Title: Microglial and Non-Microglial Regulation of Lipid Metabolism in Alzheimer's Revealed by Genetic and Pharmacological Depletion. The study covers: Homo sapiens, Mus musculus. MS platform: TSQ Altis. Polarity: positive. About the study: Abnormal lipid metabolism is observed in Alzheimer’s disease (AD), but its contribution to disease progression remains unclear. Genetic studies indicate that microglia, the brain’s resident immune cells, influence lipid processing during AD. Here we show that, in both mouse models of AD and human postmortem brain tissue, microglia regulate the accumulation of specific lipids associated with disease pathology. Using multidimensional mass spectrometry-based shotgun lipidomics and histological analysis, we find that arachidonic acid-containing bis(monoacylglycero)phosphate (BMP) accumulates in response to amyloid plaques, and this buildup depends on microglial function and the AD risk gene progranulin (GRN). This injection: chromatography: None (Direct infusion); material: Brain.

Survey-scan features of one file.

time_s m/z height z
39 856.8 3.5e5 -
39 892.9 3.4e5 -
39 903.3 3.2e5 -
39 941.0 3.2e5 -
40 569.7 6.2e5 -
40 535.0 6.0e5 -
40 763.3 5.3e5 -
40 779.1 5.3e5 -
40 584.2 4.9e5 -
40 860.7 4.1e5 -
40 727.7 3.9e5 -
40 712.9 3.9e5 -
40 699.0 3.4e5 -
40 927.5 3.4e5 -
40 908.9 3.1e5 -
40 665.9 5.4e5 -
40 642.7 4.7e5 -
40 613.9 3.6e5 -
40 954.6 3.3e5 -
40 953.5 3.2e5 -
40 646.9 3.2e5 -
41 890.4 7.9e5 1
41 621.2 7.3e5 -
41 889.6 7.0e5 -
41 878.6 4.6e5 -
41 623.8 3.7e5 -
41 935.2 3.5e5 -
41 640.0 3.5e5 -
41 921.8 3.1e5 -
41 836.5 7.0e5 -
41 597.3 6.4e5 -
41 612.5 6.0e5 -
41 521.4 4.5e5 -
41 912.7 4.4e5 -
41 619.1 4.3e5 -
41 828.7 4.2e5 -
41 655.5 4.1e5 -
41 899.0 3.2e5 -
41 719.8 3.2e5 -
41 906.1 3.0e5 -
42 874.4 5.7e5 -
42 629.0 5.3e5 -
42 604.5 4.3e5 -
42 748.1 4.1e5 -
42 629.8 4.0e5 -
42 903.6 3.6e5 -
42 894.0 3.4e5 -
42 979.9 3.1e5 -
42 995.3 3.1e5 -
42 958.4 3.1e5 -
42 615.0 5.7e5 -
42 536.1 4.5e5 -
42 644.0 3.8e5 -
42 716.8 3.8e5 -
42 960.9 3.3e5 -
42 871.2 3.1e5 -
42 954.0 3.0e5 -
43 749.4 1.5e6 1
43 668.8 8.0e5 -
43 806.8 7.1e5 -
43 686.7 5.0e5 -
43 643.2 4.1e5 -
43 949.8 3.9e5 -
43 875.8 3.5e5 -
43 923.4 3.3e5 -
43 687.5 6.1e5 -
43 773.0 4.1e5 -
43 750.7 3.5e5 -
43 940.8 3.4e5 -
44 852.6 6.0e5 -
44 625.8 5.1e5 -
44 656.8 4.1e5 -
44 744.1 3.9e5 -
44 924.1 3.6e5 -
44 925.3 3.6e5 -
44 922.3 3.2e5 1
44 985.6 3.1e5 -
44 992.5 3.1e5 -
44 553.2 1.4e6 -
44 596.8 4.4e5 -
44 972.5 3.7e5 1
44 804.9 3.4e5 -
44 969.4 3.1e5 -
45 575.3 1.3e6 -
45 746.5 9.6e5 -
45 576.3 7.7e5 -
45 748.4 7.1e5 -
45 902.6 6.4e5 -
45 901.5 6.3e5 -
45 660.6 5.7e5 -
45 554.5 4.7e5 -
45 584.5 4.6e5 -
45 821.3 4.4e5 -
45 886.8 3.2e5 -
45 579.4 5.0e5 -
45 942.5 3.8e5 -
45 934.5 3.8e5 -
45 971.4 3.5e5 -
45 672.0 3.5e5 -
45 827.8 3.1e5 -
45 980.4 3.0e5 -
46 749.6 7.4e5 -
46 598.3 6.1e5 -
46 832.2 5.5e5 -
46 514.5 3.7e5 -
46 582.0 3.4e5 -
46 522.8 9.4e5 -
46 586.4 8.8e5 -
46 828.8 3.9e5 -
46 857.9 3.5e5 -
46 956.9 3.1e5 -
47 764.1 6.8e5 -
47 599.6 5.0e5 -
47 894.4 4.1e5 -
47 923.7 3.4e5 -
47 585.3 8.0e5 -
47 582.9 7.1e5 -
47 856.4 5.0e5 -
47 731.8 4.4e5 -
47 721.0 4.1e5 -
47 857.1 4.0e5 -
47 933.3 3.6e5 -
47 728.0 3.4e5 -
48 580.5 5.9e5 -
48 579.0 5.8e5 -
48 556.8 4.8e5 -
48 873.5 4.5e5 -
48 802.1 4.5e5 -
48 916.0 4.1e5 -
48 869.9 4.1e5 1
48 714.2 4.1e5 -
48 961.5 3.7e5 1
48 924.5 3.5e5 1
48 629.9 3.3e5 -
48 922.0 3.0e5 -
48 517.4 7.3e5 -
48 761.3 7.0e5 -
48 555.4 5.9e5 -
48 878.4 4.4e5 -
48 675.9 4.4e5 -
48 717.0 4.1e5 -
48 894.8 3.4e5 -
49 883.6 7.0e5 1
49 541.4 6.7e5 -
49 628.5 6.0e5 -
49 562.8 4.8e5 -
49 633.7 4.7e5 -
49 626.9 4.2e5 -
49 887.3 4.0e5 -
49 878.9 3.5e5 -
49 862.8 3.4e5 -
49 521.1 6.3e5 -
49 868.4 5.9e5 -
49 869.4 5.6e5 -
49 616.0 4.2e5 -
49 688.8 3.7e5 -
49 729.8 3.6e5 -
49 929.0 3.5e5 -
49 822.8 3.4e5 -
49 927.9 3.3e5 -
49 932.4 3.2e5 -
50 974.6 3.4e5 -
50 708.9 3.1e5 -
50 686.4 9.8e5 -
50 824.3 6.7e5 -
50 583.6 5.0e5 -
51 563.3 1.4e6 1
51 564.3 1.2e6 -
51 619.1 4.5e5 -
51 624.6 4.3e5 -
51 654.8 4.3e5 -
51 977.6 4.1e5 -
51 976.5 4.0e5 -
51 568.2 6.2e5 -
51 724.9 5.5e5 -
51 890.5 5.3e5 1
51 596.4 5.3e5 -
51 611.5 4.9e5 -
51 528.2 4.9e5 -
51 720.8 4.7e5 -
51 597.8 4.3e5 -
51 899.6 4.0e5 -
51 684.0 3.6e5 -
51 847.2 3.5e5 -
51 686.1 3.3e5 -
52 666.4 4.9e5 -
52 748.6 4.6e5 -
52 673.0 4.3e5 -
52 671.0 4.2e5 -
52 718.0 3.9e5 -
52 534.1 3.8e5 -
52 933.8 3.1e5 -
52 974.1 3.1e5 -
52 548.4 7.4e5 -
52 543.0 4.5e5 -
52 962.7 4.2e5 -
52 707.8 4.2e5 -
52 968.5 4.0e5 -
52 825.1 4.0e5 -
52 876.5 3.7e5 -
